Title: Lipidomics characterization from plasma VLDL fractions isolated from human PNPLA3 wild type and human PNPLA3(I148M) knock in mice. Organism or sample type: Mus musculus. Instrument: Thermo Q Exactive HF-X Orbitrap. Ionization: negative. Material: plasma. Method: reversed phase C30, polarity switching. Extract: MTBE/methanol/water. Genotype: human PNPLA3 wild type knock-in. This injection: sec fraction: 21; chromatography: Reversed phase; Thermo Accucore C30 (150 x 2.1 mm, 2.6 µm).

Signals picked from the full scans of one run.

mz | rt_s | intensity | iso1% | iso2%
244.1136 | 1370 | 4.7e5 | - | -
249.0048 | 1370 | 3.4e5 | - | -
425.4006 | 1370 | 2.7e5 | - | -
333.9385 | 1370 | 2.6e5 | - | -
509.4943 | 1370 | 2.6e5 | - | -
290.1194 | 1370 | 2.5e5 | - | -
401.9259 | 1370 | 2.3e5 | - | -
411.3850 | 1370 | 2.3e5 | - | -
453.4318 | 1370 | 3.8e5 | - | -
293.1762 | 1372 | 6.5e5 | - | -
485.4203 | 1372 | 2.6e5 | - | -
249.0019 | 1375 | 3.4e5 | - | -
248.9493 | 1376 | 2.5e5 | - | -
248.9054 | 1378 | 5.1e5 | - | -
249.0068 | 1378 | 3.1e5 | - | -
248.9441 | 1378 | 2.8e5 | - | -
543.0274 | 1380 | 3.5e5 | - | -
248.9972 | 1380 | 3.1e5 | - | -
426.9682 | 1383 | 4.2e6 | 11 | -
695.6556 | 1385 | 2.4e5 | - | -
249.0017 | 1388 | 2.7e5 | - | -
249.0062 | 1393 | 3.2e5 | - | -
248.9495 | 1394 | 2.9e5 | - | -
346.8721 | 1395 | 2.7e5 | - | -
499.4360 | 1398 | 7.1e5 | - | -
248.9429 | 1405 | 3.2e5 | - | -
249.0022 | 1407 | 2.8e5 | - | -
248.9058 | 1410 | 4.2e5 | - | -
249.0428 | 1419 | 8.3e5 | - | -
248.9424 | 1419 | 3.9e5 | - | -
249.0046 | 1427 | 3.4e5 | - | -
249.0500 | 1429 | 4.3e5 | - | -
248.9003 | 1431 | 8.6e5 | - | -
248.9061 | 1438 | 3.4e5 | - | -
249.0020 | 1440 | 2.9e5 | - | -
797.6035 | 1441 | 2.6e5 | - | -
249.0058 | 1442 | 3.1e5 | - | -
248.9494 | 1443 | 2.7e5 | - | -
346.8722 | 1444 | 2.3e5 | - | -
248.9428 | 1449 | 3.0e5 | - | -
249.0019 | 1458 | 3.4e5 | - | -
249.0061 | 1462 | 3.4e5 | - | -
249.0487 | 1467 | 7.4e5 | - | -
248.9494 | 1481 | 2.7e5 | - | -
248.9418 | 1485 | 3.9e5 | - | -
556.5015 | 1485 | 3.5e5 | - | -
813.5990 | 1489 | 3.2e5 | - | -
212.9789 | 1494 | 2.4e5 | - | -
249.0042 | 1497 | 3.4e5 | - | -
222.9692 | 1498 | 3.0e5 | - | -
403.0931 | 1498 | 2.3e5 | - | -
262.0751 | 1499 | 2.4e5 | - | -
248.9930 | 1502 | 4.5e5 | - | -
248.9447 | 1503 | 3.3e5 | - | -
248.9011 | 1507 | 8.9e5 | - | -
248.9493 | 1507 | 2.3e5 | - | -
248.9973 | 1508 | 3.0e5 | - | -
248.8975 | 1509 | 7.6e5 | - | -
248.9408 | 1512 | 3.2e5 | - | -
249.0064 | 1518 | 2.5e5 | - | -
229.0441 | 1518 | 8.6e6 | 8 | -
251.0916 | 1518 | 4.5e5 | - | -
231.1100 | 1519 | 4.2e5 | - | -
329.1083 | 1520 | 9.2e6 | 10 | 1
215.1147 | 1520 | 4.3e6 | 9 | -
261.1207 | 1520 | 3.1e6 | 10 | -
299.0976 | 1520 | 7.5e5 | 12 | -
367.1353 | 1520 | 5.6e5 | - | -
201.0989 | 1520 | 4.5e5 | - | -
588.8988 | 1520 | 4.3e5 | - | -
299.1477 | 1520 | 2.4e5 | - | -
452.9233 | 1521 | 8.9e5 | 9 | -
375.1640 | 1521 | 2.9e5 | - | -
415.1568 | 1521 | 2.7e5 | - | -
316.9482 | 1522 | 2.4e6 | 6 | -
427.1562 | 1522 | 8.5e5 | 14 | -
313.1634 | 1522 | 4.6e5 | - | -
359.1691 | 1522 | 4.2e5 | - | -
386.1299 | 1522 | 3.1e5 | - | -
656.8859 | 1522 | 2.7e5 | - | -
443.1515 | 1522 | 2.6e5 | - | -
343.1739 | 1523 | 8.3e5 | - | -
329.1582 | 1523 | 7.4e5 | 15 | -
294.9537 | 1523 | 6.8e5 | 10 | 14
389.1797 | 1523 | 5.2e5 | - | -
310.9314 | 1523 | 5.0e5 | - | -
227.0284 | 1523 | 4.7e5 | - | -
378.9187 | 1523 | 3.6e5 | - | -
371.9014 | 1523 | 3.0e5 | - | -
371.1686 | 1523 | 2.6e5 | - | -
264.9346 | 1523 | 2.3e5 | - | -
226.9659 | 1524 | 1.3e6 | 15 | 15
242.9437 | 1524 | 9.1e5 | - | -
457.1672 | 1524 | 7.5e5 | 20 | -
362.9416 | 1524 | 4.5e5 | 21 | -
254.9911 | 1525 | 6.4e5 | - | -
362.8760 | 1525 | 3.2e5 | 37 | -
429.1725 | 1525 | 2.3e5 | - | -
299.9193 | 1525 | 5.6e5 | - | -
249.0451 | 1525 | 5.5e5 | - | -
232.9315 | 1525 | 2.6e5 | - | -
257.9394 | 1526 | 4.5e5 | - | -
248.8977 | 1527 | 4.0e5 | - | -
471.9436 | 1529 | 4.4e5 | - | -
231.9316 | 1530 | 2.8e6 | - | -
225.8972 | 1530 | 1.6e6 | - | -
233.9306 | 1530 | 4.7e5 | - | -
348.8596 | 1530 | 4.1e5 | - | -
303.9137 | 1530 | 3.8e5 | - | -
235.9261 | 1531 | 7.7e6 | - | -
227.8942 | 1531 | 5.1e5 | - | -
293.8853 | 1531 | 2.5e5 | - | -
307.9373 | 1531 | 2.2e5 | - | -
352.8542 | 1532 | 7.0e5 | - | -
317.9657 | 1532 | 4.1e5 | - | -
249.0417 | 1532 | 3.0e5 | - | -
235.9261 | 1539 | 9.7e6 | 3 | 2
231.9316 | 1539 | 3.1e6 | - | -
225.8972 | 1539 | 1.8e6 | - | -
352.8541 | 1539 | 9.2e5 | - | -
215.8683 | 1539 | 7.8e5 | - | -
207.9309 | 1539 | 6.9e5 | - | -
233.9306 | 1539 | 6.4e5 | - | -
227.8942 | 1539 | 5.5e5 | - | -
217.8653 | 1539 | 5.4e5 | - | -
239.9495 | 1539 | 5.4e5 | - | -
303.9139 | 1539 | 3.9e5 | - | -
232.9313 | 1539 | 3.0e5 | - | -
235.9261 | 1543 | 2.2e7 | 4 | -
249.9774 | 1543 | 8.3e6 | 6 | -
225.8972 | 1543 | 4.5e6 | - | -
352.8541 | 1543 | 2.1e6 | - | -
207.9309 | 1543 | 1.6e6 | - | -
233.9307 | 1543 | 1.5e6 | - | -
227.8943 | 1543 | 1.5e6 | - | -
215.8683 | 1543 | 1.4e6 | - | -
239.9494 | 1543 | 1.2e6 | - | -
303.9138 | 1543 | 1.0e6 | - | -
217.8653 | 1543 | 9.3e5 | - | -
348.8596 | 1543 | 6.5e5 | - | -
469.7815 | 1543 | 5.1e5 | - | -
390.8710 | 1543 | 3.7e5 | - | -
232.9314 | 1543 | 3.5e5 | - | -
207.8365 | 1543 | 3.2e5 | - | -
209.9266 | 1543 | 2.3e5 | - | -
248.8985 | 1547 | 2.6e5 | - | -
304.9143 | 1550 | 4.6e5 | 9 | -
249.0462 | 1559 | 3.0e5 | - | -
215.8682 | 1560 | 3.8e5 | - | -
352.8541 | 1560 | 3.1e5 | - | -
225.8971 | 1560 | 2.6e5 | - | -
248.9614 | 1564 | 1.0e6 | - | -
248.9028 | 1564 | 2.8e5 | - | -
235.9261 | 1566 | 5.7e6 | 3 | -
231.9316 | 1566 | 2.5e6 | - | -
225.8971 | 1566 | 1.3e6 | - | -
348.8595 | 1566 | 4.6e5 | - | -
207.9309 | 1566 | 4.4e5 | - | -
233.9306 | 1566 | 3.7e5 | - | -
232.9314 | 1566 | 2.3e5 | - | -
248.9614 | 1567 | 1.1e6 | - | -
248.9614 | 1576 | 1.0e6 | - | -
248.9614 | 1581 | 9.1e5 | - | -
248.9013 | 1583 | 2.3e5 | - | -
249.0444 | 1599 | 2.5e5 | - | -
248.9615 | 1602 | 1.0e6 | - | -
248.8994 | 1607 | 2.5e5 | - | -
248.9614 | 1608 | 1.0e6 | - | -
248.9038 | 1611 | 2.4e5 | - | -
248.9613 | 1621 | 9.3e5 | - | -
248.8980 | 1636 | 2.9e5 | - | -
231.9316 | 1637 | 2.3e6 | - | -
248.9018 | 1637 | 3.9e5 | - | -
233.9307 | 1637 | 3.3e5 | - | -
348.8589 | 1637 | 3.2e5 | - | -
390.8710 | 1637 | 3.1e5 | - | -
232.9313 | 1637 | 2.5e5 | - | -
257.9393 | 1637 | 2.3e5 | - | -
249.0488 | 1664 | 3.0e5 | - | -
249.0454 | 1667 | 3.7e5 | - | -
249.0489 | 1673 | 2.9e5 | - | -
231.9316 | 1685 | 9.9e5 | - | -
248.9035 | 1685 | 4.2e5 | - | -
248.9046 | 1693 | 3.0e5 | - | -
249.0413 | 1702 | 2.7e5 | - | -
231.9316 | 1712 | 2.4e6 | - | -
225.8972 | 1712 | 7.5e5 | - | -
207.9309 | 1712 | 5.4e5 | - | -
212.8815 | 1712 | 3.9e5 | - | -
233.9307 | 1712 | 3.7e5 | - | -
390.8709 | 1712 | 2.5e5 | - | -
215.8683 | 1717 | 4.2e5 | - | -
248.8977 | 1720 | 3.4e5 | - | -
249.0460 | 1725 | 4.5e5 | - | -
248.9055 | 1736 | 2.3e5 | - | -
